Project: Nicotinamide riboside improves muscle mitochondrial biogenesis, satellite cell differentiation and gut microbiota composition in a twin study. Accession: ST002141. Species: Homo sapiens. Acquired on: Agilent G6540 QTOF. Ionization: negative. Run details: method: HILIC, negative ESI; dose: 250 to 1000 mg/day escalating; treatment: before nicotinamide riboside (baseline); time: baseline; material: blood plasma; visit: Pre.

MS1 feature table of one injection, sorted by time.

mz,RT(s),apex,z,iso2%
548.995,180,8.2e2,-,-
823.012,180,8.0e2,-,-
594.991,180,8.0e2,-,-
244.989,180,1.2e3,-,-
274.995,180,1.1e3,-,-
358.998,180,1.1e3,-,-
545.000,180,1.1e3,-,-
605.003,180,9.2e2,-,-
362.992,180,8.9e2,-,-
633.000,180,8.3e2,-,-
655.001,180,8.0e2,-,-
376.989,181,1.2e3,-,-
318.988,181,1.1e3,-,-
529.001,181,1.0e3,-,-
679.003,181,9.9e2,-,-
382.993,181,9.1e2,-,-
386.993,181,8.8e2,-,-
294.984,181,1.2e3,-,-
583.001,181,1.0e3,-,-
259.001,181,1.0e3,-,-
372.998,181,9.2e2,-,-
590.993,181,9.2e2,-,-
586.997,181,9.0e2,-,-
701.003,181,9.0e2,-,-
487.001,181,8.8e2,-,-
254.989,181,8.4e2,-,-
603.000,181,8.1e2,-,-
292.992,181,8.1e2,-,-
400.997,182,1.2e3,-,-
344.987,182,1.0e3,-,-
405.001,182,9.4e2,-,-
280.986,182,9.2e2,-,-
504.996,182,9.2e2,-,-
536.999,182,8.8e2,-,-
113.988,182,8.5e2,-,-
556.996,182,8.0e2,-,-
328.991,182,7.9e2,-,-
396.995,183,1.1e3,-,-
569.001,183,1.1e3,-,-
472.991,183,1.0e3,-,-
496.999,183,8.1e2,-,-
634.998,183,1.1e3,-,-
468.993,183,1.1e3,-,-
551.001,183,1.0e3,-,-
713.002,183,9.1e2,-,-
119.036,183,8.7e2,-,-
429.002,183,8.7e2,-,-
662.999,183,8.5e2,-,-
450.999,183,8.5e2,-,-
355.000,183,8.4e2,-,-
340.998,184,1.3e3,-,-
613.000,184,1.1e3,-,-
499.001,184,1.1e3,-,-
584.999,184,1.1e3,-,-
389.003,184,1.0e3,-,-
453.000,184,9.9e2,-,-
657.002,184,9.2e2,-,-
508.991,184,9.0e2,-,-
622.999,184,8.6e2,-,-
753.000,184,8.5e2,-,-
473.002,184,1.1e3,-,-
614.999,184,9.2e2,-,-
314.989,184,8.1e2,-,-
356.994,185,1.3e3,-,-
643.002,185,1.0e3,-,-
596.995,185,1.0e3,-,-
418.995,185,9.7e2,-,-
468.999,185,9.0e2,-,-
378.994,185,8.9e2,-,-
454.995,185,8.5e2,-,-
647.004,185,8.5e2,-,-
588.999,185,8.2e2,-,-
714.998,185,8.0e2,-,-
494.996,185,8.0e2,-,-
436.999,185,7.9e2,-,-
522.996,186,1.2e3,-,-
322.995,186,1.0e3,-,-
423.002,186,1.0e3,-,-
681.000,186,9.1e2,-,-
829.009,186,7.9e2,-,-
464.998,186,9.6e2,-,-
532.996,186,9.6e2,-,-
795.006,186,9.1e2,-,-
248.961,186,9.1e2,-,-
561.003,186,8.6e2,-,-
392.988,186,8.4e2,-,-
778.999,186,8.1e2,-,-
399.001,186,8.1e2,-,-
450.992,187,1.1e3,-,-
388.996,187,9.7e2,-,-
594.998,187,9.2e2,-,-
341.002,187,8.7e2,-,-
502.998,187,8.5e2,-,-
446.992,187,8.2e2,-,-
771.011,187,8.2e2,-,-
456.995,188,8.0e2,-,-
344.983,188,9.3e2,-,-
508.997,188,9.3e2,-,-
492.990,189,8.2e2,-,-
1138.495,190,1.3e3,-,-
